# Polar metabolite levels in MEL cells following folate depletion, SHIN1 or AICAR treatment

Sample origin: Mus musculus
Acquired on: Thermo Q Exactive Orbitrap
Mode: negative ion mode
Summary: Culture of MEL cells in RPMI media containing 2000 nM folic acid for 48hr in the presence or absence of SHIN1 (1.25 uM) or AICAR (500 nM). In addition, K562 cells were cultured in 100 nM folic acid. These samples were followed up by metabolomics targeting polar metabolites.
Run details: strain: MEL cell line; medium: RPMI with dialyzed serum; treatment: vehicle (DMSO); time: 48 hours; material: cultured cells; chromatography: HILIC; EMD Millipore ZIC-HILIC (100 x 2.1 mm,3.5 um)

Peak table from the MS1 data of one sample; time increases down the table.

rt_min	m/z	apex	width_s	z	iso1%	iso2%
9.10	265.056	1.6e5	16	-	-	-
9.10	353.036	1.6e5	20	-	-	-
9.10	288.072	1.5e5	27	-	-	-
9.10	336.074	1.3e5	11	-	-	-
9.10	317.015	1.2e5	18	-	-	-
9.10	419.064	1.2e5	11	-	-	-
9.10	112.987	1.1e5	11	-	-	-
9.10	146.075	1.1e5	9	-	-	-
9.10	462.105	1.0e5	14	-	-	-
9.10	395.064	1.0e5	9	-	-	-
9.10	164.056	1.0e5	18	-	-	-
9.10	350.041	9.6e4	11	-	-	-
9.10	284.041	9.3e4	14	-	-	-
9.10	90.028	9.2e4	20	-	-	-
9.10	317.062	8.9e4	11	-	-	-
9.10	115.040	8.8e4	34	-	-	-
9.10	228.993	8.6e4	20	-	-	-
9.13	288.036	8.5e5	14	-	-	-
9.13	321.027	7.1e5	14	-	-	-
9.13	203.019	4.3e5	14	-	-	-
9.13	435.078	3.8e5	18	-	-	-
9.13	116.983	3.5e5	23	-	-	-
9.13	207.002	3.3e5	11	-	-	-
9.13	172.958	3.0e5	36	-	-	-
9.13	289.056	2.7e5	16	-	-	-
9.13	302.051	2.0e5	16	-	-	-
9.13	189.004	2.0e5	25	-	-	-
9.13	371.046	1.9e5	18	-	-	-
9.13	235.057	1.9e5	11	-	-	-
9.13	316.981	1.9e5	9	-	-	-
9.13	377.072	1.6e5	16	-	-	-
9.13	204.999	1.5e5	20	-	-	-
9.13	389.053	1.4e5	11	-	-	-
9.13	335.062	1.3e5	14	-	-	-
9.13	111.020	1.3e5	25	-	-	-
9.13	156.030	1.3e5	32	-	-	-
9.13	383.047	1.2e5	16	-	-	-
9.13	379.032	1.2e5	11	-	-	-
9.13	258.061	1.1e5	34	-	-	-
9.13	365.017	1.1e5	9	-	-	-
